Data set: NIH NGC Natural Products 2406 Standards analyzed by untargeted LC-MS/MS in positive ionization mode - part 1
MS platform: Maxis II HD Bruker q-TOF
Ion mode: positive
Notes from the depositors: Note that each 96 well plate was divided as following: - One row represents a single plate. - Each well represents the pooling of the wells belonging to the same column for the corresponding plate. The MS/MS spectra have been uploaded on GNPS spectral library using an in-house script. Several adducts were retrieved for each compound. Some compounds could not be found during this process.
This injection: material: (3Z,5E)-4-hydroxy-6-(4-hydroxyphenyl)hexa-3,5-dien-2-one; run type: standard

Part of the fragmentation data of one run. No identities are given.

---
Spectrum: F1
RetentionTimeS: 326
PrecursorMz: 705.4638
peaks:
  - [105.071, 10]
  - [135.117, 13]
  - [145.099, 16]
  - [159.117, 15]
  - [164.097, 15]
  - [187.150, 8]
  - [291.063, 8]
  - [299.079, 8]
  - [317.207, 201]
  - [318.214, 36]
  - [351.234, 31]
  - [411.248, 155]
  - [412.256, 12]
  - [413.257, 13]
  - [454.377, 8]
  - [585.446, 12]
  - [645.461, 18]
  - [705.474, 999]

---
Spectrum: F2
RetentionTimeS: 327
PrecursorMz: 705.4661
peaks:
  - [93.069, 16]
  - [94.074, 15]
  - [105.066, 30]
  - [109.104, 30]
  - [164.093, 26]
  - [184.123, 15]
  - [204.997, 15]
  - [275.110, 17]
  - [314.291, 16]
  - [317.208, 312]
  - [318.205, 26]
  - [351.224, 24]
  - [352.150, 16]
  - [372.102, 15]
  - [411.244, 152]
  - [412.256, 47]
  - [645.451, 62]
  - [705.468, 999]

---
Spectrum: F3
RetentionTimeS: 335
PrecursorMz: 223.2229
peaks:
  - [79.040, 88]
  - [79.058, 330]
  - [81.072, 91]
  - [91.054, 240]
  - [92.059, 266]
  - [93.071, 180]
  - [94.071, 162]
  - [106.073, 160]
  - [107.086, 212]
  - [108.089, 357]
  - [121.103, 117]
  - [122.107, 167]
  - [133.078, 109]
  - [136.124, 95]
  - [149.134, 199]
  - [150.137, 999]
  - [153.960, 172]
  - [206.200, 309]

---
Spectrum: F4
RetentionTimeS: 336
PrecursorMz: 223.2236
peaks:
  - [81.068, 117]
  - [82.076, 95]
  - [86.955, 90]
  - [91.054, 169]
  - [92.059, 82]
  - [93.072, 121]
  - [94.083, 123]
  - [105.074, 92]
  - [107.085, 278]
  - [108.089, 135]
  - [119.059, 188]
  - [121.099, 202]
  - [122.106, 159]
  - [149.133, 514]
  - [150.136, 999]
  - [155.974, 87]
  - [205.197, 88]
  - [206.197, 206]

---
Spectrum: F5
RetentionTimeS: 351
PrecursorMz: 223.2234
peaks:
  - [79.056, 92]
  - [81.070, 104]
  - [91.054, 84]
  - [92.059, 78]
  - [93.065, 287]
  - [96.090, 135]
  - [105.042, 147]
  - [105.069, 82]
  - [106.048, 137]
  - [107.085, 381]
  - [110.106, 237]
  - [118.071, 85]
  - [120.063, 104]
  - [124.124, 136]
  - [136.121, 128]
  - [149.131, 394]
  - [150.137, 999]
  - [206.199, 167]

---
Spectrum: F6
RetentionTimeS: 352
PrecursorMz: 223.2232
peaks:
  - [78.046, 155]
  - [79.055, 187]
  - [91.053, 341]
  - [92.062, 559]
  - [93.067, 623]
  - [94.076, 133]
  - [105.046, 336]
  - [105.074, 187]
  - [107.086, 587]
  - [110.105, 257]
  - [120.091, 367]
  - [121.100, 270]
  - [123.120, 192]
  - [136.119, 330]
  - [149.134, 999]
  - [150.137, 715]
  - [206.202, 318]
  - [223.223, 368]

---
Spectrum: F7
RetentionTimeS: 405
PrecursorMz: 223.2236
peaks:
  - [81.072, 243]
  - [91.054, 112]
  - [92.058, 288]
  - [93.070, 341]
  - [94.074, 247]
  - [96.054, 96]
  - [96.089, 256]
  - [106.073, 215]
  - [107.090, 263]
  - [108.091, 170]
  - [110.106, 190]
  - [121.102, 323]
  - [122.106, 137]
  - [123.116, 183]
  - [136.117, 282]
  - [149.130, 315]
  - [150.137, 999]
  - [163.131, 131]

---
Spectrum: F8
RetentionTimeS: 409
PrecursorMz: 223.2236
peaks:
  - [91.052, 225]
  - [93.069, 536]
  - [94.072, 138]
  - [96.053, 150]
  - [105.044, 181]
  - [106.077, 119]
  - [107.086, 206]
  - [108.087, 194]
  - [109.096, 155]
  - [120.067, 120]
  - [121.098, 164]
  - [122.107, 232]
  - [135.109, 119]
  - [136.123, 176]
  - [149.133, 145]
  - [150.136, 999]
  - [164.946, 157]
  - [206.198, 355]

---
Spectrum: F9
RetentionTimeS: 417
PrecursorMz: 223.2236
peaks:
  - [91.057, 126]
  - [92.059, 107]
  - [93.070, 99]
  - [95.054, 215]
  - [95.086, 70]
  - [105.046, 111]
  - [106.046, 85]
  - [106.075, 66]
  - [107.087, 207]
  - [108.091, 171]
  - [134.097, 103]
  - [136.122, 258]
  - [149.134, 210]
  - [150.137, 999]
  - [151.144, 76]
  - [155.979, 80]
  - [177.960, 59]
  - [206.205, 107]

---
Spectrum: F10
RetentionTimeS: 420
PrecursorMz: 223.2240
peaks:
  - [80.053, 79]
  - [93.069, 74]
  - [95.085, 94]
  - [96.052, 72]
  - [105.072, 92]
  - [106.054, 156]
  - [106.073, 160]
  - [107.084, 325]
  - [108.088, 225]
  - [119.088, 127]
  - [120.065, 173]
  - [121.102, 217]
  - [139.986, 75]
  - [149.131, 156]
  - [150.136, 999]
  - [205.197, 63]
  - [206.195, 220]
  - [207.204, 71]

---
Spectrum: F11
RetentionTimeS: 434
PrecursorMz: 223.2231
peaks:
  - [79.022, 71]
  - [80.054, 109]
  - [83.089, 90]
  - [91.054, 165]
  - [92.057, 69]
  - [93.065, 180]
  - [94.073, 142]
  - [96.088, 97]
  - [107.086, 225]
  - [108.090, 165]
  - [110.103, 72]
  - [122.103, 75]
  - [123.105, 77]
  - [124.120, 178]
  - [149.133, 310]
  - [150.136, 999]
  - [154.942, 94]
  - [206.200, 221]

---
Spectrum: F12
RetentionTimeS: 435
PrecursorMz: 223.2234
peaks:
  - [81.068, 110]
  - [92.056, 65]
  - [94.073, 60]
  - [95.083, 75]
  - [105.063, 80]
  - [106.047, 78]
  - [106.081, 91]
  - [107.085, 429]
  - [108.086, 169]
  - [109.082, 98]
  - [109.096, 91]
  - [122.104, 349]
  - [123.113, 133]
  - [135.113, 107]
  - [136.116, 97]
  - [149.134, 210]
  - [150.134, 999]
  - [206.202, 184]

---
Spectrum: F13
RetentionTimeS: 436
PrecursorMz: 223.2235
peaks:
  - [80.058, 184]
  - [81.069, 140]
  - [91.049, 174]
  - [92.058, 266]
  - [93.069, 198]
  - [94.074, 247]
  - [95.084, 204]
  - [105.043, 183]
  - [107.082, 223]
  - [108.088, 640]
  - [109.102, 181]
  - [121.098, 293]
  - [122.096, 244]
  - [138.133, 123]
  - [149.132, 545]
  - [150.133, 999]
  - [206.195, 426]
  - [223.225, 254]

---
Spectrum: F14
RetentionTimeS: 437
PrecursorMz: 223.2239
peaks:
  - [81.070, 109]
  - [91.053, 146]
  - [93.071, 181]
  - [94.072, 464]
  - [96.091, 95]
  - [105.069, 139]
  - [106.046, 94]
  - [106.073, 159]
  - [107.085, 385]
  - [108.088, 102]
  - [109.102, 68]
  - [119.057, 189]
  - [124.115, 75]
  - [135.114, 112]
  - [149.132, 308]
  - [150.133, 999]
  - [206.197, 181]
  - [223.220, 67]

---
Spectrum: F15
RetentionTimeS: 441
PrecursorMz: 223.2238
peaks:
  - [79.054, 98]
  - [81.066, 103]
  - [91.056, 228]
  - [92.057, 178]
  - [93.071, 152]
  - [104.057, 87]
  - [106.076, 161]
  - [107.089, 271]
  - [108.091, 106]
  - [121.102, 101]
  - [122.103, 162]
  - [123.116, 125]
  - [124.123, 237]
  - [135.121, 172]
  - [149.134, 445]
  - [150.137, 999]
  - [205.197, 110]
  - [206.200, 288]

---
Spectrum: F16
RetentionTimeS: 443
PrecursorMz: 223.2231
peaks:
  - [79.055, 96]
  - [81.068, 87]
  - [91.049, 136]
  - [95.051, 91]
  - [105.051, 132]
  - [105.071, 126]
  - [106.051, 84]
  - [106.075, 201]
  - [107.087, 646]
  - [109.102, 97]
  - [110.100, 129]
  - [120.092, 137]
  - [122.104, 341]
  - [123.117, 200]
  - [148.123, 126]
  - [149.133, 203]
  - [150.139, 999]
  - [206.204, 314]

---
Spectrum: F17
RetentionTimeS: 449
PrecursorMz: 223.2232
peaks:
  - [81.069, 228]
  - [82.067, 81]
  - [92.057, 320]
  - [93.067, 69]
  - [94.072, 336]
  - [95.075, 86]
  - [104.056, 63]
  - [105.044, 100]
  - [106.071, 172]
  - [107.083, 215]
  - [108.090, 443]
  - [122.102, 164]
  - [123.118, 63]
  - [134.106, 75]
  - [136.103, 127]
  - [149.131, 717]
  - [150.135, 999]
  - [206.197, 68]

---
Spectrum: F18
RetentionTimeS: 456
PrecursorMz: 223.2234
peaks:
  - [79.052, 183]
  - [80.058, 212]
  - [91.055, 188]
  - [92.047, 104]
  - [94.073, 246]
  - [95.045, 248]
  - [95.088, 105]
  - [106.072, 271]
  - [106.114, 158]
  - [107.087, 335]
  - [120.066, 120]
  - [120.093, 130]
  - [121.105, 367]
  - [122.102, 153]
  - [124.120, 116]
  - [149.133, 222]
  - [150.135, 999]
  - [206.200, 126]

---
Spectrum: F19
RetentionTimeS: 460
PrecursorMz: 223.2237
peaks:
  - [81.068, 156]
  - [91.057, 119]
  - [95.049, 91]
  - [95.084, 82]
  - [105.045, 310]
  - [106.072, 138]
  - [107.084, 146]
  - [108.088, 497]
  - [119.059, 85]
  - [121.103, 75]
  - [122.102, 180]
  - [135.115, 70]
  - [149.132, 328]
  - [150.136, 999]
  - [151.136, 114]
  - [181.951, 93]
  - [205.190, 143]
  - [206.200, 501]

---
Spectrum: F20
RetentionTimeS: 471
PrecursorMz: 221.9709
peaks:
  - [82.072, 117]
  - [91.054, 309]
  - [93.070, 371]
  - [95.082, 113]
  - [105.030, 108]
  - [107.085, 704]
  - [109.064, 183]
  - [109.102, 208]
  - [119.059, 241]
  - [120.985, 168]
  - [123.114, 137]
  - [123.988, 108]
  - [135.119, 130]
  - [136.951, 144]
  - [140.973, 127]
  - [149.133, 999]
  - [152.960, 172]
  - [205.194, 344]

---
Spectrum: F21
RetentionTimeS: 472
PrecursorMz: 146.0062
peaks:
  - [86.994, 313]
  - [87.946, 104]
  - [88.954, 78]
  - [90.945, 281]
  - [95.002, 120]
  - [100.952, 88]
  - [106.963, 71]
  - [106.987, 109]
  - [108.956, 297]
  - [115.980, 206]
  - [116.910, 510]
  - [117.973, 191]
  - [122.997, 111]
  - [123.990, 284]
  - [125.009, 72]
  - [126.971, 158]
  - [132.921, 75]
  - [134.920, 999]

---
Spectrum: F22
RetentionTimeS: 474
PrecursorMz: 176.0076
peaks:
  - [76.998, 33]
  - [77.987, 24]
  - [86.004, 417]
  - [86.992, 70]
  - [95.008, 999]
  - [95.999, 132]
  - [104.014, 596]
  - [105.013, 22]
  - [107.001, 23]
  - [107.990, 29]
  - [108.995, 46]
  - [116.005, 483]
  - [116.998, 27]
  - [118.000, 25]
  - [125.011, 185]
  - [137.002, 53]
  - [146.006, 136]

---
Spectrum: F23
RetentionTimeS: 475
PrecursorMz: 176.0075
peaks:
  - [76.999, 122]
  - [77.990, 43]
  - [86.003, 312]
  - [86.992, 63]
  - [95.008, 999]
  - [96.003, 140]
  - [97.994, 30]
  - [104.014, 564]
  - [107.000, 82]
  - [107.990, 57]
  - [108.996, 22]
  - [109.988, 38]
  - [116.005, 431]
  - [117.001, 59]
  - [118.991, 23]
  - [120.002, 23]
  - [125.010, 223]
  - [146.008, 149]

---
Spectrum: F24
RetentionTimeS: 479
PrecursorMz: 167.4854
peaks:
  - [78.013, 135]
  - [81.991, 180]
  - [85.040, 143]
  - [87.020, 135]
  - [90.999, 153]
  - [92.991, 613]
  - [93.990, 133]
  - [100.000, 999]
  - [101.005, 205]
  - [101.997, 325]
  - [102.997, 245]
  - [108.016, 634]
  - [109.005, 319]
  - [110.011, 111]
  - [111.004, 358]
  - [118.012, 141]
  - [138.021, 196]
  - [138.938, 154]

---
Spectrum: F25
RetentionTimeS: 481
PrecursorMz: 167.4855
peaks:
  - [79.003, 213]
  - [81.990, 92]
  - [86.005, 140]
  - [90.946, 92]
  - [100.003, 999]
  - [102.000, 543]
  - [107.998, 93]
  - [108.019, 140]
  - [108.959, 150]
  - [109.004, 109]
  - [112.007, 172]
  - [119.003, 104]
  - [131.004, 184]
  - [134.995, 112]
  - [138.990, 97]
  - [155.020, 108]
  - [156.931, 144]
  - [158.933, 86]
